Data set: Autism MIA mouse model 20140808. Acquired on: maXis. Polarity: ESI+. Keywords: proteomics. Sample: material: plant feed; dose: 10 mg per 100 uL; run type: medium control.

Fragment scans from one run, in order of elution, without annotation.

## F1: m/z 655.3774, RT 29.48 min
655.382 100
437.189 27
233.004 26
343.136 25
189.173 22
191.181 21
334.224 21
619.602 21
163.150 21
601.692 21
262.184 20
394.139 20
204.110 20
111.061 20
118.058 20
423.225 20
600.142 20
199.018 19
403.309 19
344.840 18
573.371 18
588.206 18
555.140 18
274.816 18
644.244 18
291.026 17
630.027 17
652.380 17

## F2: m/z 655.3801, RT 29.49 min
655.375 100
437.188 37
191.202 27
124.078 26
464.153 25
559.275 24
653.358 24
170.092 23
217.031 23
238.974 22
355.267 22
333.072 21
483.737 21
137.134 21
162.955 21
243.168 20
265.049 20
587.651 20
595.109 20
392.143 20
605.234 20
184.137 19
218.033 19
426.841 19
497.783 19
438.200 19
169.069 17
215.179 17

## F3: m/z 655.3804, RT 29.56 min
655.376 100
203.181 43
217.033 30
439.348 27
137.132 25
191.178 24
189.164 19
513.321 19
243.124 19
314.129 19
561.767 18
120.091 18
378.352 17
598.880 17
629.368 17
344.132 17
346.086 17
261.189 16
157.013 16
217.159 16
522.575 16
146.988 15
411.273 15
516.306 15
588.328 15
479.353 15
514.527 15
159.121 15

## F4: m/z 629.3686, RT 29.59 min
439.358 100
191.179 71
364.401 56
203.182 47
440.359 47
625.367 43
135.116 41
202.177 41
607.100 41
151.074 41
204.056 41
393.346 40
294.238 38
339.007 38
443.156 38
561.908 38
585.803 38
175.146 38
236.172 38
600.916 38
517.255 36
586.750 36
593.344 36
188.093 35
307.049 35
329.907 35
574.819 35
370.195 34

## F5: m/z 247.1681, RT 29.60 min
123.041 100
230.935 82
202.120 80
212.147 77
221.149 75
174.093 61
237.115 57
245.094 52
123.100 48
173.882 46
181.933 46
162.939 45
203.139 45
213.020 45
166.041 44
168.929 44
169.050 43
188.063 43
245.230 43
191.097 41
194.023 41
163.054 40
201.132 40
194.932 39
227.226 39
233.092 39
231.924 39
98.971 38

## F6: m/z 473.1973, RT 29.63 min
249.182 100
359.175 96
470.409 78
388.895 59
441.161 59
303.695 56
332.216 55
185.034 54
399.949 53
350.135 51
222.102 50
306.294 48
447.858 48
430.940 47
155.070 46
256.907 46
110.066 45
146.109 45
190.962 45
427.674 45
210.968 44
214.249 44
281.243 44
396.797 44
329.246 43
117.074 42
203.120 42
297.107 42

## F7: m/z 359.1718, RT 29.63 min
359.170 100
293.058 33
357.198 27
329.141 17
110.973 16
170.035 15
155.035 14
336.179 14
156.040 14
223.117 14
294.856 14
186.080 13
300.904 13
306.913 13
265.911 13
190.990 12
318.874 12
329.076 12
341.177 12
350.172 12
207.016 12
338.125 12
341.131 12
300.935 11
279.887 11
343.073 11
341.245 11
347.241 11

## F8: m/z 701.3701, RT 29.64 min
701.372 100
539.316 26
437.194 20
439.337 18
366.119 10
673.377 10
503.814 9
699.356 9
381.725 9
546.257 9
542.776 8
698.846 8
699.456 8
383.192 8
546.522 8
577.359 8
207.176 8
669.064 8
234.089 8
323.157 8
360.274 8
109.062 7
372.157 7
540.319 7
654.614 7
205.195 7
584.834 7
595.633 7

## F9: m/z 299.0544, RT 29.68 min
299.052 100
266.023 41
279.234 40
279.193 37
227.068 28
297.249 21
280.234 18
243.066 18
172.079 17
249.907 16
230.956 15
262.071 15
239.953 15
258.916 15
269.911 15
297.059 15
186.028 15
261.241 15
264.133 14
109.095 14
211.047 14
271.059 14
233.141 14
237.081 14
292.895 14
212.048 13
252.200 13
199.075 13

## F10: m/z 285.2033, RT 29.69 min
285.204 100
255.099 29
136.929 25
149.015 24
260.910 22
275.119 22
268.939 21
201.931 20
207.918 20
121.098 20
154.939 20
196.085 20
103.055 18
245.102 18
145.098 17
165.094 17
236.093 17
241.091 17
242.944 17
262.906 17
111.082 17
198.923 16
220.002 16
195.082 16
242.154 16
145.122 15
242.898 15
256.114 15

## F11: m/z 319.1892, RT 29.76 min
319.188 100
160.141 25
305.159 24
298.195 23
240.122 22
254.084 21
134.945 20
146.022 20
109.098 20
224.155 20
117.072 19
171.100 19
123.120 17
240.101 17
317.228 17
145.105 17
158.995 17
180.167 17
295.197 17
280.246 16
137.130 16
231.062 16
146.106 15
245.231 15
299.253 15
252.779 15
155.102 14
225.112 14

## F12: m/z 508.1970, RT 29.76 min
359.172 100
359.671 26
508.198 25
311.059 24
337.207 22
221.894 17
339.293 17
229.071 16
319.181 16
233.131 15
360.185 15
156.037 15
353.155 15
485.194 14
117.057 14
147.029 14
351.182 14
293.216 14
131.004 14
163.018 14
372.199 13
379.064 13
484.087 13
119.095 13
337.276 13
447.752 13
452.195 13
492.313 13

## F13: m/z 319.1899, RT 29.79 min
319.189 100
281.229 27
222.894 23
167.041 21
231.109 21
280.146 21
274.954 19
235.256 18
227.061 18
233.089 17
300.142 16
298.690 16
300.973 16
240.125 15
188.112 15
219.024 15
260.901 15
118.922 14
194.916 14
254.144 14
314.178 14
317.203 13
116.995 13
171.103 13
258.900 13
144.900 13
156.978 12
300.921 11

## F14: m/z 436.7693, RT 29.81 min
184.073 100
353.200 65
436.771 45
371.206 44
395.014 26
319.190 26
354.197 22
372.211 21
213.083 21
259.082 20
335.192 20
241.072 19
413.021 19
387.208 19
223.064 18
369.189 18
419.750 16
359.173 16
124.999 16
251.098 15
367.189 15
59.924 14
433.760 14
185.086 13
426.311 12
105.070 12
170.999 12
241.110 11

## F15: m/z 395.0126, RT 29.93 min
393.260 100
351.190 46
393.158 41
275.020 38
369.201 29
249.049 25
367.167 24
48.054 23
232.036 23
267.086 22
347.123 22
371.214 22
377.860 21
212.932 21
112.994 21
128.984 21
230.974 21
336.310 20
337.230 20
180.960 20
259.951 20
375.691 20
393.329 20
122.882 19
319.090 19
388.752 19
231.086 19
285.111 19

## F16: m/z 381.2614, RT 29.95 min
381.263 100
359.171 69
359.674 42
337.193 24
224.149 20
308.022 19
171.065 19
181.818 19
379.248 18
334.034 18
177.038 17
260.053 17
346.682 17
360.685 17
147.113 16
152.071 16
222.980 16
339.011 16
357.200 16
231.089 15
280.146 15
304.145 15
169.799 15
309.010 15
267.079 15
259.121 14
265.081 14
372.083 14

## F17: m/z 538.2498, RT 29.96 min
538.251 100
170.153 50
502.227 47
483.244 46
520.238 43
503.217 29
337.272 22
146.980 21
521.238 21
498.494 20
522.247 20
351.187 17
494.761 17
492.181 16
286.972 16
353.185 16
181.038 15
393.251 15
135.120 14
184.174 14
363.156 14
504.234 14
498.991 14
184.073 14
213.150 14
486.773 14
267.037 13
360.172 13

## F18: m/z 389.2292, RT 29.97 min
389.231 100
387.210 15
310.004 13
313.150 13
334.157 13
196.965 13
176.959 12
70.976 12
163.153 12
197.996 12
288.906 12
279.232 12
203.182 11
249.072 11
269.100 11
357.005 11
359.173 11
303.875 11
181.025 11
305.107 11
347.252 11
365.153 11
350.205 10
136.932 10
227.091 10
274.908 10
306.826 10
310.361 10

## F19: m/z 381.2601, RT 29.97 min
359.173 100
359.670 63
209.090 45
314.884 42
379.254 42
139.117 41
182.075 40
125.094 39
219.015 39
292.017 39
305.872 39
277.142 39
303.050 39
328.377 39
212.106 38
348.707 37
210.124 36
275.211 36
177.017 35
184.083 34
351.666 34
366.372 34
91.044 34
171.067 34
195.046 34
317.111 34
367.360 34
172.072 33

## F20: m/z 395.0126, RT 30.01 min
393.260 100
214.922 45
275.027 45
341.366 45
313.086 44
385.100 44
203.180 42
177.216 40
224.930 40
336.872 40
132.113 39
261.727 39
337.212 39
173.927 38
360.720 38
346.116 37
385.168 36
163.138 35
176.906 35
278.883 35
376.079 35
378.166 35
257.995 34
269.073 34
217.197 33
383.063 33
119.087 32
184.974 32

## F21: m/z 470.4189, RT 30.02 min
470.418 100
386.098 20
442.670 18
440.359 17
215.127 17
423.229 17
400.741 16
458.676 16
104.109 16
446.856 16
152.144 16
165.010 16
402.359 16
438.695 16
307.076 15
381.193 15
427.244 15
468.763 15
142.998 15
159.081 15
227.187 15
351.051 14
405.181 14
456.179 14
150.137 14
283.187 14
353.832 14
125.099 14

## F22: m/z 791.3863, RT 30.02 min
439.355 100
203.178 49
339.054 46
765.570 37
502.587 35
191.183 34
732.477 34
631.215 33
359.681 31
247.160 31
248.177 31
520.338 31
393.381 30
296.203 30
701.009 30
263.038 28
411.342 28
357.080 27
372.298 27
394.361 27
535.093 27
613.965 27
281.050 27
589.639 27
437.238 26
611.568 26
221.190 25
357.339 25

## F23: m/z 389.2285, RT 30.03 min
389.231 100
328.388 21
369.206 20
136.932 20
345.661 19
362.440 18
322.868 18
343.184 18
321.165 18
221.933 17
211.988 17
303.133 17
303.826 16
190.114 16
312.285 16
287.987 16
343.870 16
361.313 16
236.093 15
309.014 15
376.810 15
387.193 15
175.014 14
233.132 14
237.099 14
239.125 14
345.029 13
351.189 13

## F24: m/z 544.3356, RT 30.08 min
498.487 100
184.076 49
507.499 39
480.488 38
544.332 34
542.316 32
508.009 31
442.486 30
498.989 28
409.134 24
541.246 23
146.044 22
277.102 22
347.683 22
427.253 22
440.752 22
415.089 21
527.337 20
205.194 20
201.166 19
203.179 19
155.085 18
187.020 18
485.076 18
520.259 18
151.987 18
375.209 18
242.105 17

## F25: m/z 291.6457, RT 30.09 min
243.103 100
256.936 97
128.066 89
173.139 87
191.141 87
231.925 87
133.093 85
263.139 85
189.106 84
159.078 77
265.930 77
238.065 76
224.054 74
279.122 69
289.115 69
58.974 68
263.097 68
151.003 63
177.126 63
170.040 61
240.101 61
281.146 61

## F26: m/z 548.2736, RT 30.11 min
548.276 100
175.146 46
410.660 31
220.168 29
220.947 28
92.058 28
160.124 28
161.076 28
185.096 28
54.045 26
452.182 26
538.660 25
461.176 24
534.229 24
137.062 23
307.202 23
524.732 23
195.010 23
219.168 23
222.912 23
389.240 23
157.063 22
242.960 22
274.694 22
415.977 22
185.075 22
191.174 22
202.166 22

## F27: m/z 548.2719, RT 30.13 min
548.277 100
375.182 38
506.244 37
488.222 35
505.230 31
475.210 29
212.988 28
357.184 28
146.104 28
487.216 26
195.005 26
415.717 25
513.611 24
545.277 24
500.997 24
505.172 24
205.117 23
491.131 23
181.788 23
155.082 23
218.148 23
297.241 23
184.081 22
487.287 22
504.265 22
219.171 22
287.049 22
345.154 22

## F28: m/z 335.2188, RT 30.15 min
335.220 100
333.204 15
105.068 12
176.081 10
181.089 9
189.173 8
285.686 8
297.189 8
303.161 8
330.405 8
325.220 8
212.022 8
303.216 7
294.920 7
110.112 7
288.345 7
123.023 7
219.077 7
280.982 7
304.173 7
167.081 7
292.150 7
255.071 6
333.336 6
192.116 6
276.910 6
132.124 6
318.224 6

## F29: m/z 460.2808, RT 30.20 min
373.135 100
391.142 57
392.155 47
369.192 45
378.145 41
451.908 40
396.146 36
213.078 34
434.154 34
186.023 34
210.969 33
114.969 33
245.077 33
187.055 32
201.171 32
244.084 32
403.022 32
440.309 31
393.162 30
229.071 29
429.715 29
104.109 29
279.238 29
361.290 29
388.952 29
234.988 28
405.101 28
179.972 28

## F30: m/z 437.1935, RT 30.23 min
437.193 100
205.190 26
369.192 23
434.751 20
249.178 20
210.968 18
413.028 18
339.121 17
305.225 17
404.916 16
69.030 16
415.099 16
231.107 15
161.132 15
296.151 15
273.863 15
303.125 15
119.086 14
285.706 14
412.382 14
104.108 14
184.980 14
289.217 14
341.399 14
151.076 13
231.083 13
342.896 13
368.826 13

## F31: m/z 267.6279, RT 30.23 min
263.235 100
215.077 73
198.963 69
118.924 68
203.137 68
205.944 68
135.079 65
218.197 64
228.088 63
259.130 63
174.985 62
189.938 62
205.054 61
173.015 60
193.060 60
199.044 60
215.966 60
140.986 58
129.056 57
198.929 57
73.988 56
233.095 56
188.942 54
219.970 54
237.087 52
214.112 51
225.079 49
107.092 46

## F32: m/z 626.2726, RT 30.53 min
355.106 100
527.360 92
542.316 81
589.272 78
578.253 74
605.244 74
442.244 73
626.267 73
151.076 70
358.962 70
481.164 70
539.769 70
523.166 69
314.683 68
465.299 68
479.209 68
565.180 68
569.339 68
369.170 65
502.253 65
445.256 64
455.687 64
559.238 64
104.106 62
559.290 62
166.157 61
425.290 59
483.234 59

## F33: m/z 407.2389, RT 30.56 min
407.240 100
248.012 40
405.226 34
264.267 33
371.198 33
359.248 31
361.312 31
104.106 30
335.188 30
162.946 29
372.875 29
376.065 28
386.215 26
241.144 26
346.938 25
175.997 24
389.227 24
362.164 24
372.030 24
143.003 23
342.021 23
361.102 23
390.098 23
138.990 23
334.897 23
187.074 22
133.100 22
205.169 22

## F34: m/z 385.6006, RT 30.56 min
226.978 100
235.974 100
346.175 100
280.152 93
349.138 93
376.439 92
289.146 90
157.133 88
172.200 88
203.043 88
378.108 88
324.070 80
267.125 78
332.151 77
270.883 75
343.131 75
236.084 73
288.159 73
185.158 72
134.903 70
243.078 70
359.840 70
337.208 68
346.134 68
214.031 67
293.215 67
345.121 67
188.060 65

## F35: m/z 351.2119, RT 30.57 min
351.214 100
199.008 33
331.304 31
331.803 31
302.085 27
317.161 27
312.123 26
344.261 26
289.149 26
290.901 26
264.272 24
331.911 24
307.146 23
287.194 23
308.902 23
195.066 22
195.094 22
284.884 22
319.141 22
322.161 22
333.856 21
298.037 20
255.090 19
317.225 19
328.143 18
173.130 18
256.863 17
277.208 17

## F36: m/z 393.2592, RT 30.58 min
393.264 100
303.044 52
195.066 51
359.690 43
184.072 42
204.975 42
226.957 41
187.080 40
387.210 38
219.089 37
347.865 36
95.089 35
136.084 35
180.963 35
333.083 35
381.193 35
358.203 35
269.063 34
294.122 33
372.898 33
259.060 33
238.225 32
168.979 31
174.991 31
291.162 31
354.919 30
160.988 30
372.287 30

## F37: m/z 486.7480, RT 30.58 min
104.109 100
486.741 78
184.074 69
242.115 67
452.157 64
339.205 62
337.205 52
397.126 52
467.253 51
484.735 50
319.201 49
347.220 48
435.096 48
477.180 48
321.144 47
392.940 47
451.325 47
469.077 47
432.184 46
393.161 45
485.243 45
293.900 44
472.573 44
481.033 44
329.214 43
428.845 42
446.088 42
240.094 41

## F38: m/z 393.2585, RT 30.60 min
393.258 100
368.872 45
225.103 39
304.822 39
339.209 38
149.025 36
219.080 36
357.208 36
184.075 35
332.009 34
240.104 34
253.131 34
309.175 33
343.674 32
194.070 32
205.967 32
235.095 32
352.185 32
224.116 31
158.998 30
241.107 30
377.901 30
213.069 29
350.869 28
229.071 28
320.898 28
327.013 28
369.197 28

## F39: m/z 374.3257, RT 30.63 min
374.327 100
356.313 47
324.715 38
132.070 35
329.907 34
352.112 31
310.299 30
330.124 30
355.151 30
346.690 29
326.303 29
336.220 28
279.111 27
333.010 27
353.919 27
157.011 27
173.012 27
198.971 27
299.880 27
303.227 27
104.106 26
294.965 26
241.966 26
340.918 25
352.902 25
372.184 25
163.056 25
224.235 25

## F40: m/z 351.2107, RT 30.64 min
261.217 100
308.913 73
349.178 69
302.892 61
329.885 55
223.150 53
233.241 53
298.119 51
296.130 49
344.272 49
268.094 48
289.894 48
300.897 47
161.132 47
341.186 46
313.101 45
277.006 44
300.066 44
159.068 42
313.158 42
284.884 42
321.165 42
104.110 41
319.379 41
242.096 39
263.200 39
184.077 37
294.088 37

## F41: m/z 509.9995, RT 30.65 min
184.072 100
185.077 72
235.091 72
508.317 63
481.888 62
481.260 61
189.084 60
480.941 58
348.087 54
426.020 53
466.049 53
394.704 50
240.095 49
415.247 49
494.708 48
186.992 47
450.674 47
462.693 47
463.798 47
300.683 46
194.969 45
257.820 44
258.251 44
451.396 44
268.131 43
316.149 43
419.848 43
143.081 42

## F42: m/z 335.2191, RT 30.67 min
335.219 100
333.205 28
248.947 20
246.033 18
310.351 18
305.138 17
292.079 17
281.223 16
297.100 16
308.904 16
312.105 15
294.920 14
234.948 14
215.953 13
262.916 13
301.902 13
102.950 13
300.138 13
261.885 12
333.112 12
241.879 12
293.058 12
295.160 12
256.910 12
286.874 12
292.898 12
205.149 12
315.124 11

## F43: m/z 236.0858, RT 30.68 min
169.053 100
191.942 63
179.111 44
223.224 38
182.935 37
203.088 36
196.931 36
227.109 35
201.112 34
178.058 33
217.074 33
175.106 33
190.078 32
213.932 32
167.091 32
194.112 32
194.089 31
202.064 31
140.075 30
196.956 30
227.055 30
202.165 29
114.102 28
151.113 27
200.946 27
164.023 26
222.072 26
165.028 26

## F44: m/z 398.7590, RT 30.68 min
296.294 100
337.208 59
351.194 30
377.080 29
261.110 28
397.204 27
256.034 27
265.143 27
357.143 26
367.364 26
350.042 26
380.395 26
280.146 25
377.737 25
212.069 25
348.202 25
245.091 25
379.699 25
219.077 24
241.193 24
300.904 24
366.869 24
247.870 22
337.095 22
359.203 22
389.984 22
261.216 21
281.229 21

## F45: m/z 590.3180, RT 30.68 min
542.957 100
590.320 92
203.097 86
358.129 83
210.109 82
505.731 80
428.330 79
506.836 79
394.996 77
575.702 76
521.766 74
532.763 73
472.395 68
501.232 68
542.772 68
104.108 67
287.262 67
506.317 67
533.020 67
282.257 62
498.822 62
508.203 62
588.397 62
137.062 61
215.138 61
125.001 59
285.028 59
298.026 59

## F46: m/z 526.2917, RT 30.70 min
387.297 100
526.297 47
508.275 44
482.229 40
457.680 39
316.141 38
361.861 38
473.122 36
497.246 36
458.331 35
367.666 34
493.793 32
95.085 31
185.077 31
424.273 31
522.779 31
524.323 31
161.134 30
524.268 30
524.363 30
260.159 30
139.833 29
184.075 29
403.269 29
491.780 29
184.102 28
493.470 28
512.352 28

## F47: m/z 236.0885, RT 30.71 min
209.957 100
142.081 76
156.916 58
153.093 56
133.057 54
176.103 52
214.940 52
165.077 50
198.943 49
166.059 48
200.945 46
169.053 45
139.009 44
183.088 44
194.107 44
213.089 44
179.881 43
213.930 42
104.978 41
210.127 41
199.041 40
105.003 39
189.974 39
223.099 37
184.912 36
189.120 36
191.125 35
203.108 34

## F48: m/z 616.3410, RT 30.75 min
313.271 100
616.346 73
188.086 61
318.196 56
564.915 55
367.189 52
106.063 49
477.237 47
152.058 47
319.190 46
496.754 44
562.314 44
236.173 43
306.046 42
544.743 42
175.143 41
377.679 41
462.753 40
294.064 39
459.759 39
475.517 39
533.296 39
579.138 38
377.312 37
504.587 37
544.200 36
323.054 36
524.833 36

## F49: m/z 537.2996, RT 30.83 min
537.306 100
270.281 71
169.085 43
437.194 41
271.277 40
529.264 38
155.105 32
497.375 25
218.947 25
483.133 24
490.321 24
366.031 23
455.538 23
507.511 23
282.963 21
535.508 21
395.325 21
469.256 20
478.171 20
102.096 19
106.059 19
289.105 18
498.684 18
135.143 18
163.074 18
229.068 18
453.003 18
461.203 18

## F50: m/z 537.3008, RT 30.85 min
270.281 100
437.197 39
197.081 28
169.082 27
492.737 26
498.529 26
517.147 25
500.658 25
488.706 24
399.917 24
423.196 23
216.079 22
340.111 22
513.990 22
227.082 22
280.723 22
185.077 21
271.286 21
115.073 20
209.116 20
444.195 20
184.069 19
477.058 19
495.328 19
507.526 19
461.693 19
469.754 19
535.294 19

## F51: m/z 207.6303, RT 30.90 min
196.122 100
184.972 52
169.106 52
205.126 39
143.038 31
185.101 30
157.914 30
97.106 29
174.943 29
153.020 28
178.112 28
175.944 28
187.121 28
105.066 27
126.071 27
156.075 27
173.119 27
178.138 27
197.121 26
98.975 25
176.100 25
133.063 24
138.082 24
145.100 24
151.091 24
197.079 24
86.915 24
121.048 24
